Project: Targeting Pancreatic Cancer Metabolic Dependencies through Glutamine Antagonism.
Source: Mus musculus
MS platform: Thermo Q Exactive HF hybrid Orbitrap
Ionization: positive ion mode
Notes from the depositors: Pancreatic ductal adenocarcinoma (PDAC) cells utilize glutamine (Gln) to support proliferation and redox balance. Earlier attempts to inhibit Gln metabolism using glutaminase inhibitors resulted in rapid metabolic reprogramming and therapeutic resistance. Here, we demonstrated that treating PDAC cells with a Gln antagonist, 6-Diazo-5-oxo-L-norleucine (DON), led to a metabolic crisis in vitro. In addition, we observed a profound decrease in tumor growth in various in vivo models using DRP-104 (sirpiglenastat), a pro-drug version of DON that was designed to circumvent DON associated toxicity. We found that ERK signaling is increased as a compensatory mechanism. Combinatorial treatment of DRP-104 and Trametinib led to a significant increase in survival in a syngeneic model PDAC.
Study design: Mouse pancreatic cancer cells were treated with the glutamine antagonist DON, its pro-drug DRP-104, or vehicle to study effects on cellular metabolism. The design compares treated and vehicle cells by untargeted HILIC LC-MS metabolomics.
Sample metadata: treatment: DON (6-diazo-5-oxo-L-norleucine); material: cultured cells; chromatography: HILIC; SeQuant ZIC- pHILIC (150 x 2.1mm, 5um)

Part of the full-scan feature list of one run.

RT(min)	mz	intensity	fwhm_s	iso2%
3.10	121.9906	8.0e4	17	-
3.10	454.3279	7.1e4	31	-
3.10	165.0908	6.1e4	24	-
3.10	136.0616	6.1e4	14	-
3.10	802.6293	5.8e4	12	-
3.10	429.2967	5.4e4	18	-
3.10	436.3539	5.3e4	10	-
3.10	122.0102	3.9e4	17	-
3.12	121.9839	2.8e5	5	-
3.12	219.0947	2.0e5	17	-
3.12	78.0692	1.9e5	13	-
3.12	117.0911	1.1e5	14	-
3.12	78.0469	8.0e4	9	-
3.12	277.1793	6.2e4	11	-
3.12	210.1697	6.0e4	8	-
3.12	155.1064	6.0e4	19	-
3.12	279.1698	5.5e4	6	-
3.14	122.0053	1.9e5	8	-
3.14	78.0803	1.8e5	14	-
3.14	174.1487	1.5e5	14	-
3.14	190.0894	8.0e4	8	-
3.14	694.5632	5.9e4	82	-
3.14	441.3161	5.8e4	8	-
3.16	121.9638	1.7e5	8	-
3.16	267.1798	9.1e4	13	-
3.16	103.9557	8.6e4	32	-
3.16	167.0913	7.5e4	25	-
3.16	240.2318	6.1e4	13	-
3.19	78.0582	2.0e5	10	-
3.19	327.2003	1.3e5	9	-
3.19	703.5446	1.2e5	138	-
3.19	164.0737	1.1e5	10	-
3.19	172.1330	8.9e4	25	-
3.19	348.3100	7.9e4	22	-
3.19	179.0635	7.1e4	14	-
3.19	714.5410	4.1e4	17	-
3.21	235.9126	2.1e5	51	-
3.21	219.1124	1.2e5	13	-
3.21	121.9921	6.6e4	38	-
3.23	212.1641	2.4e5	10	-
3.23	202.0859	1.6e5	14	-
3.23	245.1855	1.3e5	10	-
3.23	237.9107	6.0e4	37	-
3.23	228.1228	4.3e4	9	-
3.25	121.9816	1.7e5	6	-
3.25	122.0031	1.6e5	19	-
3.25	230.1746	9.3e4	7	-
3.25	274.2735	7.8e4	29	-
3.25	674.5099	6.1e4	60	-
3.25	336.1795	3.6e4	10	-
3.27	298.2734	1.6e5	45	-
3.27	78.0573	1.6e5	21	-
3.27	453.3428	1.2e5	11	-
3.27	181.0645	9.5e4	16	-
3.27	257.1489	9.2e4	272	-
3.27	180.1017	7.9e4	24	-
3.27	139.1116	5.0e4	11	-
3.27	121.1012	5.0e4	12	-
3.27	197.1170	4.7e4	8	-
3.29	256.1749	2.1e5	7	-
3.29	149.0959	1.0e5	9	-
3.29	185.1170	9.8e4	11	-
3.29	267.1585	9.2e4	33	-
3.29	85.0653	7.9e4	11	-
3.29	196.0967	7.8e4	8	-
3.29	194.1173	6.9e4	50	-
3.29	215.1274	6.1e4	9	-
3.29	140.1067	5.6e4	9	-
3.29	123.0804	4.5e4	11	-
3.31	250.9874	2.8e5	11	-
3.31	231.1700	2.0e5	6	-
3.31	121.9613	2.0e5	7	-
3.31	275.1418	2.0e5	7	-
3.31	198.1487	1.9e5	6	-
3.31	78.0803	1.7e5	11	-
3.31	279.1490	1.6e5	6	-
3.31	340.2587	1.3e5	7	-
3.31	342.2627	1.2e5	6	-
3.31	180.0808	1.1e5	6	-
3.31	193.1334	9.1e4	95	-
3.31	798.5977	8.3e4	44	-
3.31	117.1023	8.0e4	17	-
3.31	133.0857	7.5e4	12	-
3.31	107.0857	6.2e4	8	-
3.31	295.1897	5.5e4	7	-
3.31	153.0908	5.3e4	8	-
3.31	132.1018	4.7e4	28	-
3.31	170.0810	4.1e4	9	-
3.31	487.7536	4.0e4	60	-
3.33	78.0577	1.8e5	12	-
3.33	78.0697	1.4e5	7	-
3.33	265.0029	6.8e4	8	-
3.33	142.1225	5.9e4	15	-
3.33	170.1173	5.7e4	10	-
3.33	380.1725	5.4e4	15	-
3.33	109.0649	5.2e4	7	-
3.33	130.0862	5.2e4	13	-
3.33	131.0701	4.8e4	7	-
3.33	172.0966	4.1e4	34	-
3.36	282.2784	2.6e5	55	-
